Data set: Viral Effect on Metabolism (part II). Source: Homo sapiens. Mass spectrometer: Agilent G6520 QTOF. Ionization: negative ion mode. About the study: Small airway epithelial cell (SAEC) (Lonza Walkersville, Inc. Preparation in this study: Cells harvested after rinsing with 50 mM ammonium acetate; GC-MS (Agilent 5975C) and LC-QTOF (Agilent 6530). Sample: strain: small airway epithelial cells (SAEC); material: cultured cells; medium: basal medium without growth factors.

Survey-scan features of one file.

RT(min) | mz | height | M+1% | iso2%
16.01 | 425.079 | 1.4e4 | 19 | 13
16.18 | 323.028 | 3.6e3 | 14 | -
16.21 | 346.055 | 2.1e4 | 14 | -
16.23 | 368.037 | 3.9e3 | - | -
16.29 | 121.030 | 6.9e5 | 7 | 1
16.29 | 77.040 | 4.4e4 | 7 | -
16.29 | 187.001 | 2.2e4 | 11 | -
16.29 | 143.011 | 5.3e3 | 11 | -
16.31 | 165.019 | 7.5e5 | 9 | 1
16.31 | 353.027 | 1.9e4 | 22 | 5
16.33 | 202.975 | 5.9e3 | - | -
16.36 | 248.975 | 5.0e3 | - | -
16.61 | 248.972 | 4.9e3 | - | -
16.79 | 611.143 | 2.2e4 | 27 | 16
16.81 | 633.125 | 5.7e3 | 27 | 23
17.23 | 581.368 | 5.6e3 | - | -
17.28 | 247.058 | 3.7e3 | - | -
17.78 | 191.019 | 2.2e4 | 8 | -
17.79 | 197.040 | 4.0e4 | - | -
17.79 | 116.025 | 4.9e3 | - | -
17.96 | 579.025 | 6.9e3 | 19 | -
18.21 | 390.253 | 4.1e3 | - | -
18.33 | 402.009 | 3.8e3 | - | -
18.61 | 434.296 | 5.2e3 | - | -
18.63 | 402.994 | 8.2e3 | 11 | -
18.71 | 426.021 | 4.7e4 | 14 | 3
18.71 | 441.039 | 9.2e3 | - | -
18.71 | 448.002 | 7.9e3 | 17 | -
19.09 | 408.281 | 3.6e3 | - | -
19.24 | 320.061 | 1.5e4 | 13 | 3
19.24 | 342.043 | 4.8e3 | - | -
19.26 | 302.051 | 1.0e4 | 14 | -
19.36 | 338.989 | 5.0e3 | - | -
19.53 | 442.015 | 6.9e3 | 17 | -
19.69 | 982.994 | 4.9e4 | 22 | -
19.69 | 966.996 | 3.0e4 | 20 | 3
19.69 | 982.017 | 1.8e4 | - | -
19.69 | 1033.987 | 1.8e4 | 25 | -
19.69 | 955.972 | 1.2e4 | - | -
19.69 | 1040.041 | 1.0e4 | 29 | -
19.69 | 1176.235 | 8.7e3 | 37 | -
19.69 | 996.010 | 7.3e3 | 24 | -
19.69 | 957.968 | 4.2e3 | - | -
19.88 | 481.975 | 6.2e3 | 16 | -
20.04 | 482.960 | 1.0e4 | 14 | 5
20.08 | 955.973 | 3.8e3 | 17 | -
20.21 | 505.987 | 5.1e4 | 14 | 4
20.23 | 527.963 | 1.6e4 | - | -
20.23 | 543.941 | 3.7e3 | 17 | -
20.24 | 426.020 | 4.7e3 | 20 | -
21.06 | 521.982 | 8.4e3 | 17 | 7
23.56 | 194.939 | 6.4e3 | - | -
23.89 | 210.920 | 3.8e3 | - | -
24.19 | 337.898 | 4.2e3 | - | -
24.36 | 258.921 | 8.9e3 | - | -
24.66 | 336.898 | 1.5e4 | - | -
24.98 | 396.864 | 7.4e3 | - | -
25.31 | 474.841 | 4.2e3 | - | -
25.56 | 335.901 | 4.1e3 | - | -
26.11 | 233.924 | 3.7e3 | - | -
26.16 | 286.912 | 4.4e3 | - | -
26.21 | 310.901 | 5.1e3 | - | -
26.23 | 208.934 | 3.9e3 | - | -
26.31 | 292.891 | 1.0e4 | - | -
26.36 | 247.056 | 3.7e3 | - | -
26.51 | 232.924 | 2.4e4 | - | -
26.54 | 136.937 | 1.6e4 | - | -
26.58 | 172.958 | 8.6e4 | - | -
26.59 | 173.958 | 1.0e4 | - | -
26.59 | 174.956 | 8.2e3 | 7 | -
26.64 | 154.947 | 5.8e4 | - | -
26.64 | 156.947 | 5.1e3 | - | -
26.69 | 155.947 | 6.9e3 | - | -
26.73 | 271.030 | 4.0e3 | - | -
26.74 | 230.989 | 3.8e3 | - | -
26.78 | 435.286 | 5.5e3 | - | -
26.78 | 459.310 | 4.5e3 | - | -
26.78 | 315.253 | 3.9e3 | 28 | -
26.79 | 275.220 | 1.9e4 | - | -
26.79 | 434.297 | 9.5e3 | - | -
26.79 | 390.254 | 7.7e3 | - | -
26.79 | 449.290 | 5.4e3 | - | -
26.79 | 607.384 | 4.7e3 | 45 | -
26.83 | 581.368 | 1.0e4 | - | -
26.83 | 285.047 | 8.3e3 | - | -
26.83 | 609.351 | 4.0e3 | - | -
26.84 | 407.280 | 2.2e4 | 28 | -
26.84 | 280.984 | 7.9e3 | - | -
26.84 | 235.182 | 7.2e3 | - | -
26.86 | 433.296 | 3.4e4 | - | -
26.86 | 416.269 | 5.5e3 | - | -
26.86 | 476.335 | 5.0e3 | - | -
26.86 | 447.274 | 5.0e3 | - | -
26.88 | 330.984 | 8.0e3 | - | -
26.88 | 394.976 | 4.8e3 | - | -
26.88 | 473.282 | 4.0e3 | 44 | -
26.91 | 380.976 | 5.2e3 | - | -
26.91 | 461.296 | 4.2e3 | - | -
26.91 | 444.972 | 3.8e3 | - | -
26.93 | 591.335 | 3.9e3 | 54 | -
26.96 | 253.021 | 8.6e3 | - | -
26.96 | 281.249 | 7.8e3 | - | -
26.96 | 582.370 | 4.0e3 | - | -
26.96 | 174.059 | 3.7e3 | - | -
26.98 | 255.233 | 2.4e4 | 20 | -
27.01 | 265.148 | 1.9e4 | 15 | 6
27.01 | 227.202 | 5.0e3 | 20 | -
27.03 | 175.043 | 1.4e5 | - | -
27.06 | 177.042 | 8.1e3 | 10 | -
27.08 | 248.973 | 7.0e4 | 3 | -
27.23 | 176.045 | 1.8e4 | - | -
27.39 | 143.108 | 4.6e3 | - | -
28.24 | 249.025 | 5.2e3 | - | -
28.33 | 207.070 | 6.2e4 | - | -
28.64 | 193.054 | 6.3e3 | - | -
29.01 | 325.019 | 4.6e3 | 23 | -
29.32 | 208.071 | 9.3e3 | - | -
29.52 | 120.037 | 4.1e3 | - | -
29.56 | 209.069 | 3.8e3 | - | -
29.61 | 1033.987 | 6.5e3 | - | -
29.71 | 247.048 | 1.0e4 | - | -
29.71 | 983.995 | 3.8e3 | - | -
29.72 | 249.027 | 5.8e3 | - | -
29.76 | 285.099 | 9.2e3 | - | -
29.82 | 966.997 | 2.3e4 | - | -
29.82 | 283.264 | 1.4e4 | - | -
29.82 | 233.046 | 8.3e3 | - | -
29.84 | 996.011 | 4.2e3 | - | -
29.89 | 982.993 | 1.6e4 | - | -
29.89 | 967.999 | 5.3e3 | 22 | -
30.04 | 233.060 | 9.0e3 | 11 | -
30.06 | 175.055 | 1.4e5 | - | -
30.06 | 255.248 | 8.7e3 | 22 | -
30.06 | 253.036 | 4.4e3 | - | -
30.06 | 325.038 | 4.4e3 | - | -
30.06 | 136.946 | 4.1e3 | - | -
30.06 | 331.002 | 4.0e3 | - | -
30.06 | 433.318 | 3.8e3 | 35 | -
30.07 | 154.957 | 1.4e4 | - | -
30.07 | 248.988 | 1.4e4 | - | -
30.07 | 265.164 | 4.1e3 | 20 | -
30.09 | 285.117 | 9.9e3 | - | -
30.09 | 249.042 | 5.9e3 | - | -
30.09 | 285.062 | 4.9e3 | - | -
30.09 | 283.281 | 4.1e3 | 24 | -
30.11 | 247.064 | 1.0e4 | - | -
30.22 | 249.027 | 5.6e3 | - | -
30.44 | 330.984 | 3.6e3 | 15 | -
31.22 | 249.027 | 6.1e3 | - | -
32.72 | 982.992 | 9.5e4 | 19 | 3
32.72 | 1033.988 | 2.7e4 | 25 | -
32.72 | 996.010 | 1.6e4 | 19 | -
32.72 | 955.972 | 1.5e4 | 19 | 30
32.72 | 1176.233 | 1.3e4 | 40 | -
32.72 | 1040.038 | 1.2e4 | 31 | 6
32.72 | 253.217 | 6.4e3 | 17 | -
32.72 | 281.248 | 5.1e3 | - | -
